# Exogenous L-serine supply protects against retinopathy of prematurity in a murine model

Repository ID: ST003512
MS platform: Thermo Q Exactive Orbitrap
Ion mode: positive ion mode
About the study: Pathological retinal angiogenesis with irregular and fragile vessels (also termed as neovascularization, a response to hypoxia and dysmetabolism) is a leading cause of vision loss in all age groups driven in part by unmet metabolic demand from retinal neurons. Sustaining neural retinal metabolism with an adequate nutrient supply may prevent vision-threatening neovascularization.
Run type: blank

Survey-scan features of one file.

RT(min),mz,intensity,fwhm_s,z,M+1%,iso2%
2.44,168.1125,3.0e4,5,-,-,-
2.44,132.0765,3.0e4,9,-,-,-
2.44,87.0920,2.8e4,12,-,-,-
2.44,141.0655,2.8e4,5,-,-,-
2.44,143.0812,2.8e4,7,-,-,-
2.44,115.0502,2.8e4,5,-,-,-
2.44,172.0711,2.4e4,12,-,-,-
2.44,129.1019,2.4e4,5,-,-,-
2.44,127.0612,2.3e4,8,-,-,-
2.44,127.0500,2.3e4,5,-,-,-
2.44,184.1073,2.3e4,5,-,-,-
2.44,195.0868,2.2e4,5,-,-,-
2.44,100.0395,2.2e4,7,-,-,-
2.44,165.0765,2.1e4,5,-,-,-
2.44,139.0611,1.9e4,5,-,-,-
2.44,168.0761,1.8e4,5,-,-,-
2.44,124.0504,1.8e4,12,-,-,-
2.44,182.0918,1.5e4,13,-,-,-
2.44,164.0926,1.4e4,5,-,-,-
2.44,76.0398,1.2e4,8,-,-,-
2.44,225.0973,9.0e3,28,-,-,-
2.44,202.1079,7.3e3,51,-,-,-
2.46,149.0130,2.0e4,134,-,-,-
2.46,127.0751,6.6e3,91,-,-,-
2.51,121.0106,5.9e3,50,-,-,-
2.53,297.0212,1.6e4,157,-,-,-
2.53,174.9719,1.3e4,152,-,-,-
2.53,474.8922,9.2e3,90,-,-,-
2.53,751.5639,7.7e3,78,-,-,-
2.53,137.0648,7.3e3,13,-,-,-
2.53,136.0753,6.9e3,17,-,-,-
2.53,287.2358,6.2e3,12,-,-,-
2.53,365.2715,6.1e3,15,-,-,-
2.55,145.0968,7.2e3,15,-,-,-
2.57,273.0390,8.5e3,147,-,-,-
2.59,132.9644,2.2e4,141,-,-,-
2.64,166.0204,2.3e4,157,-,-,-
2.64,391.9593,1.4e4,145,-,-,-
2.66,106.0527,1.0e4,151,-,-,-
2.66,124.0756,6.4e3,24,-,-,-
2.66,181.1215,5.9e3,11,-,-,-
2.68,372.1491,7.5e3,90,-,-,-
2.68,140.0703,5.9e3,8,-,-,-
2.73,166.0241,1.9e4,159,-,-,-
2.73,885.3640,9.2e3,8,-,-,-
2.73,902.3892,9.0e3,7,-,-,-
2.75,471.1037,4.4e4,11,-,-,-
2.75,145.0141,3.4e4,10,-,-,-
2.75,144.9509,3.1e4,13,-,-,-
2.75,628.1934,3.0e4,11,1,55,34
2.75,554.1740,2.6e4,11,1,42,-
2.75,473.1014,2.5e4,9,-,-,-
2.75,702.2108,2.1e4,11,-,-,-
2.75,467.1177,1.6e4,8,-,-,-
2.75,146.9483,1.5e4,8,-,-,-
2.75,776.2298,1.2e4,11,-,-,-
2.78,409.1822,1.6e4,9,-,-,-
2.78,422.0471,1.1e4,7,-,-,-
2.80,249.0235,2.4e4,160,-,-,-
2.80,339.3439,1.5e4,101,-,-,-
2.80,332.0545,1.4e4,7,-,-,-
2.82,344.0748,4.9e4,11,-,-,-
2.82,431.0351,2.5e4,8,-,-,-
2.82,318.0390,2.4e4,8,-,-,-
2.82,445.1188,2.0e4,11,-,-,-
2.82,346.0703,2.0e4,12,-,-,-
2.82,167.0549,1.5e4,11,-,-,-
2.82,186.0574,1.2e4,162,-,-,-
2.84,316.0436,4.0e4,11,-,-,-
2.84,145.0131,4.0e4,13,-,-,-
2.84,389.1105,3.6e4,11,-,-,-
2.84,423.0549,3.5e4,8,-,-,-
2.84,330.0591,2.6e4,9,-,-,-
2.84,425.0501,1.7e4,9,-,-,-
2.84,157.1694,1.2e4,33,-,-,-
2.86,329.1711,4.4e4,8,-,-,-
2.86,448.9015,4.1e4,12,-,-,-
2.86,361.2207,3.7e4,11,-,-,-
2.86,285.2202,3.6e4,11,-,-,-
2.86,419.3142,3.4e4,175,-,-,-
2.86,391.0039,3.2e4,8,-,-,-
2.86,605.9345,2.8e4,6,-,-,-
2.86,190.0707,2.3e4,9,-,-,-
2.86,345.1452,1.8e4,5,-,-,-
2.86,473.3190,1.8e4,5,-,-,-
2.86,367.1152,1.7e4,5,-,-,-
2.86,377.9844,1.6e4,8,-,-,-
2.88,128.0271,4.6e4,11,-,-,-
2.88,449.3474,4.4e4,8,-,-,-
2.88,272.1998,4.0e4,7,-,-,-
2.88,387.9808,3.9e4,8,-,-,-
2.88,279.2310,3.6e4,13,-,-,-
2.88,380.9878,3.4e4,10,-,-,-
2.88,446.9035,3.4e4,13,-,-,-
2.88,167.0334,3.2e4,8,-,-,-
2.88,343.0616,3.1e4,12,-,-,-
2.88,205.0851,2.7e4,10,-,-,-
2.88,201.1630,2.6e4,17,-,-,-
2.88,466.1743,2.6e4,9,-,-,-
2.88,105.0449,2.5e4,501,-,-,-
